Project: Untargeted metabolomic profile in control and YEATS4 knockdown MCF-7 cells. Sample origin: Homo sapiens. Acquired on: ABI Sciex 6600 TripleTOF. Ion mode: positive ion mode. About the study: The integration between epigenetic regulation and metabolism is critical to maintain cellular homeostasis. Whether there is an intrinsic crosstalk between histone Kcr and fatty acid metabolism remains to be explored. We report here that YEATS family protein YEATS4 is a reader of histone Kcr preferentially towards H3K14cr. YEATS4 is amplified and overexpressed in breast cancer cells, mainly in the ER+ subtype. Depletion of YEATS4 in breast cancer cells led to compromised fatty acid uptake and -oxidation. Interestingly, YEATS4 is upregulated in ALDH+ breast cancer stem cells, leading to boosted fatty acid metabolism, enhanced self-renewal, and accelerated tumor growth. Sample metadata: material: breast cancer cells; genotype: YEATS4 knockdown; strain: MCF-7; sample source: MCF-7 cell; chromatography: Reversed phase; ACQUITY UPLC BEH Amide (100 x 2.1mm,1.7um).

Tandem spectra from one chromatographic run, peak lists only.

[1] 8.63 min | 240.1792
data <- data.frame(moz = c(235.204, 180.980, 138.967, 138.107, 121.013, 116.102, 112.075, 109.071, 108.854, 108.052, 101.016, 100.140, 99.974, 98.984, 96.053, 93.075, 73.030, 69.071),
  rel_int = c(667, 1000, 667, 667, 333, 333, 333, 333, 333, 333, 333, 333, 333, 333, 333, 333, 667, 667))

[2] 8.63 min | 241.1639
data <- data.frame(moz = c(241.162, 223.987, 213.988, 206.124, 196.971, 139.088, 138.972, 121.079, 116.988, 104.977, 98.979, 71.952, 56.966, 54.988),
  rel_int = c(23, 15, 15, 15, 15, 15, 15, 15, 23, 15, 1000, 23, 23, 15))

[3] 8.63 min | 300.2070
data <- data.frame(moz = c(241.136, 137.062, 136.929, 136.068, 135.083, 129.109, 128.912, 122.922, 121.102, 117.046, 111.064, 110.074, 98.976, 89.063, 83.089, 57.071, 46.062, 45.035),
  rel_int = c(1000, 333, 333, 333, 667, 333, 333, 333, 333, 333, 333, 333, 1000, 667, 1000, 667, 667, 667))

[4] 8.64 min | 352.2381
data <- data.frame(moz = c(352.243, 290.954, 278.911, 262.084, 257.012, 251.016, 248.781, 245.080, 241.162, 214.021, 212.203, 186.029, 184.082, 150.991, 123.057, 86.097, 58.069, 46.068),
  rel_int = c(1000, 167, 167, 167, 167, 167, 167, 167, 167, 167, 167, 167, 250, 167, 167, 167, 167, 250))

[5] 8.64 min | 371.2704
data <- data.frame(moz = c(371.270, 243.174, 242.169, 241.155, 129.056, 112.091, 111.046, 101.062, 86.084, 85.080, 84.085, 83.063, 73.050, 72.085, 70.069, 59.070, 58.066, 57.072),
  rel_int = c(1000, 101, 61, 61, 145, 41, 149, 137, 41, 61, 133, 41, 41, 41, 81, 41, 41, 41))

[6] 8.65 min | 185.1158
data <- data.frame(moz = c(167.073, 128.113, 126.012, 125.003, 105.117, 98.987, 98.082, 87.103, 85.069, 84.084, 72.078, 71.071, 70.069, 67.055, 61.087, 58.067, 46.040, 45.035),
  rel_int = c(83, 83, 345, 326, 83, 427, 161, 720, 62, 892, 172, 83, 240, 144, 103, 1000, 41, 83))

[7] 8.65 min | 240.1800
data <- data.frame(moz = c(195.155, 138.967, 128.922, 126.007, 125.004, 124.046, 123.085, 105.115, 98.976, 98.083, 87.102, 84.083, 79.911, 73.031, 70.072, 58.068, 48.903, 45.036),
  rel_int = c(750, 750, 250, 250, 500, 500, 250, 250, 500, 250, 250, 750, 250, 1000, 500, 250, 250, 250))

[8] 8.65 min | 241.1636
data <- data.frame(moz = c(241.166, 223.982, 223.150, 196.975, 196.108, 182.160, 180.991, 138.974, 114.048, 98.977, 96.999, 84.083, 71.956, 54.986, 43.018),
  rel_int = c(24, 24, 16, 16, 16, 16, 16, 24, 16, 1000, 16, 16, 16, 24, 16))

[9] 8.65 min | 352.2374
data <- data.frame(moz = c(352.237, 342.226, 334.186, 298.904, 292.017, 243.051, 227.095, 186.017, 135.109, 126.048, 123.053, 115.942, 111.048, 109.062, 98.979, 74.098, 47.950, 46.070),
  rel_int = c(1000, 400, 400, 400, 400, 400, 400, 400, 200, 200, 200, 200, 200, 200, 600, 600, 200, 200))

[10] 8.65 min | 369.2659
data <- data.frame(moz = c(369.266, 351.252, 324.203, 296.213, 258.189, 241.164, 240.181, 226.167, 150.092, 144.106, 129.106, 128.113, 126.097, 116.110, 84.083, 58.066),
  rel_int = c(1000, 8, 14, 15, 13, 140, 10, 8, 5, 19, 5, 21, 9, 25, 177, 41))

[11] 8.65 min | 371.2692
data <- data.frame(moz = c(369.274, 324.198, 258.207, 243.174, 242.178, 241.164, 213.128, 129.062, 116.112, 111.051, 101.064, 85.088, 84.081, 83.065, 71.086, 70.066, 58.066, 57.070),
  rel_int = c(1000, 49, 49, 65, 65, 119, 49, 100, 32, 87, 148, 32, 194, 32, 49, 49, 81, 32))

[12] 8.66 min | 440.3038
data <- data.frame(moz = c(440.307, 391.335, 377.691, 371.273, 354.232, 330.739, 191.005, 164.912, 163.122, 160.862, 157.078, 154.108, 140.118, 130.863, 125.064, 119.057, 100.916, 46.069),
  rel_int = c(1000, 276, 276, 276, 276, 276, 276, 276, 138, 138, 138, 138, 138, 276, 138, 138, 276, 276))

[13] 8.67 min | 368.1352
data <- data.frame(moz = c(310.222, 308.974, 245.172, 244.170, 220.000, 185.085, 184.082, 177.153, 148.093, 134.995, 129.008, 127.078, 115.953, 105.075, 104.115, 101.062, 96.117, 94.949),
  rel_int = c(636, 500, 636, 818, 500, 818, 636, 1000, 500, 500, 318, 318, 318, 318, 500, 500, 318, 318))

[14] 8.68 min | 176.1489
data <- data.frame(moz = c(159.099, 131.104, 130.101, 117.077, 116.075, 113.094, 85.086, 84.083, 73.085, 72.084, 71.070, 70.066, 61.056, 60.057, 56.050, 43.030),
  rel_int = c(13, 48, 15, 48, 16, 16, 163, 108, 29, 33, 1000, 748, 38, 158, 12, 20))

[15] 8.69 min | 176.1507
data <- data.frame(moz = c(159.096, 131.106, 130.097, 117.074, 116.077, 113.095, 89.083, 85.084, 84.081, 73.085, 72.080, 71.070, 70.068, 61.055, 60.057, 56.050, 43.031),
  rel_int = c(15, 52, 15, 60, 15, 12, 12, 108, 101, 33, 24, 1000, 769, 35, 185, 22, 41))

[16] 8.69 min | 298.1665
data <- data.frame(moz = c(262.947, 239.123, 222.089, 195.133, 194.102, 193.114, 178.103, 176.086, 166.104, 165.098, 161.076, 148.091, 136.935, 136.063, 133.080, 122.086, 121.078, 70.066),
  rel_int = c(14, 834, 17, 56, 65, 1000, 221, 27, 225, 87, 14, 45, 45, 48, 36, 41, 14, 10))

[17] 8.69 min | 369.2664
data <- data.frame(moz = c(369.264, 351.254, 324.203, 296.211, 258.189, 241.164, 240.176, 226.167, 213.130, 196.106, 144.108, 128.113, 126.094, 116.109, 84.083, 58.066),
  rel_int = c(1000, 6, 15, 17, 16, 130, 6, 6, 8, 6, 14, 19, 8, 16, 168, 45))

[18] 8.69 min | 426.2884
data <- data.frame(moz = c(426.286, 422.698, 369.264, 336.878, 324.208, 276.153, 241.166, 225.027, 180.100, 169.801, 136.065, 123.078, 122.074, 116.926, 116.109, 97.028, 84.084, 58.068),
  rel_int = c(303, 29, 854, 43, 29, 29, 159, 29, 29, 29, 1000, 43, 43, 29, 29, 135, 106, 29))

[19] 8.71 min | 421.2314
data <- data.frame(moz = c(421.226, 377.238, 289.125, 282.858, 228.995, 228.801, 227.873, 197.253, 187.130, 186.096, 185.089, 181.788, 178.887, 177.226, 147.130, 130.078, 123.060, 71.088),
  rel_int = c(500, 1000, 500, 393, 250, 393, 250, 250, 250, 250, 250, 250, 250, 250, 250, 393, 393, 393))

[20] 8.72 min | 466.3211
data <- data.frame(moz = c(466.327, 369.255, 368.038, 351.257, 347.361, 343.030, 267.175, 240.183, 235.838, 223.142, 195.121, 142.139, 132.908, 130.935, 128.111, 126.062, 84.084, 70.070),
  rel_int = c(1000, 57, 29, 52, 29, 29, 36, 29, 29, 52, 29, 18, 18, 18, 18, 18, 57, 36))

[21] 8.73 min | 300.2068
data <- data.frame(moz = c(287.143, 241.127, 214.961, 200.147, 198.004, 195.125, 194.127, 193.112, 184.888, 179.111, 140.865, 136.065, 121.105, 105.085, 97.995, 89.062, 48.017, 46.068),
  rel_int = c(500, 1000, 500, 500, 500, 750, 500, 500, 500, 500, 500, 1000, 500, 500, 500, 750, 500, 500))

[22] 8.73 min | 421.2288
data <- data.frame(moz = c(404.247, 384.848, 377.238, 376.277, 374.331, 374.092, 346.166, 339.323, 335.896, 333.102, 300.878, 282.846, 281.133, 277.987, 258.027, 185.900, 130.070, 104.997),
  rel_int = c(500, 500, 1000, 500, 500, 500, 500, 500, 500, 500, 500, 500, 500, 500, 500, 500, 500, 500))

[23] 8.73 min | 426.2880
data <- data.frame(moz = c(426.289, 376.264, 353.227, 351.252, 348.833, 305.004, 276.155, 275.891, 220.932, 218.065, 198.788, 136.063, 134.879, 123.079, 122.076, 97.029, 84.085, 58.068),
  rel_int = c(1000, 45, 45, 45, 45, 45, 45, 45, 45, 45, 22, 863, 45, 89, 67, 194, 67, 45))

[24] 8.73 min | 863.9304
data <- data.frame(moz = c(662.173, 581.276, 547.304, 546.910, 542.832, 463.028, 441.091, 426.286, 247.897, 224.109, 161.198, 155.167, 128.020, 115.865, 97.979, 86.101, 70.069, 41.061),
  rel_int = c(667, 667, 667, 667, 667, 667, 667, 1000, 667, 667, 667, 667, 667, 667, 667, 667, 667, 667))

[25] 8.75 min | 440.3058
data <- data.frame(moz = c(440.312, 381.230, 219.083, 179.081, 165.883, 154.199, 143.087, 133.976, 128.122, 127.972, 123.060, 110.068, 100.079, 90.872, 70.066, 64.916, 49.947, 40.939),
  rel_int = c(1000, 148, 74, 74, 74, 74, 111, 74, 74, 74, 74, 74, 74, 74, 74, 74, 74, 74))

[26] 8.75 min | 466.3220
data <- data.frame(moz = c(466.324, 393.263, 369.258, 368.033, 351.259, 343.030, 223.142, 214.253, 178.099, 155.072, 152.067, 149.071, 138.942, 114.930, 84.085, 76.895, 70.067, 66.958),
  rel_int = c(1000, 30, 50, 30, 40, 40, 30, 20, 20, 20, 20, 20, 20, 20, 30, 20, 20, 20))

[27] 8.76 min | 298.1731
data <- data.frame(moz = c(239.123, 222.091, 195.129, 194.102, 193.116, 178.104, 176.092, 166.106, 165.093, 150.113, 148.091, 136.933, 136.066, 133.085, 126.095, 122.086, 121.081, 61.012),
  rel_int = c(835, 24, 117, 108, 1000, 316, 20, 233, 130, 12, 33, 48, 47, 62, 12, 25, 29, 12))

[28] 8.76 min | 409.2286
data <- data.frame(moz = c(409.227, 347.228, 289.178, 239.117, 215.097, 202.062, 193.118, 184.056, 181.097, 163.078, 146.170, 130.075, 129.142, 128.057, 112.115, 84.083, 75.094, 72.082),
  rel_int = c(166, 209, 1000, 209, 126, 209, 166, 126, 126, 126, 628, 126, 395, 126, 126, 411, 209, 514))

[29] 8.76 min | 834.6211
data <- data.frame(moz = c(834.613, 714.239, 701.925, 615.694, 583.965, 524.335, 521.542, 434.396, 356.093, 331.939, 295.116, 293.996, 206.071, 200.995, 200.111, 193.947, 146.165, 146.058),
  rel_int = c(1000, 204, 204, 204, 204, 204, 204, 204, 204, 204, 204, 204, 204, 204, 204, 204, 204, 204))

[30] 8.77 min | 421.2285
data <- data.frame(moz = c(421.231, 403.216, 377.232, 360.216, 304.874, 289.139, 282.846, 271.126, 264.210, 231.141, 217.118, 169.104, 133.927, 130.072, 118.040, 112.059, 84.081, 72.085),
  rel_int = c(192, 108, 1000, 192, 108, 200, 85, 85, 85, 246, 85, 85, 85, 415, 85, 85, 85, 200))
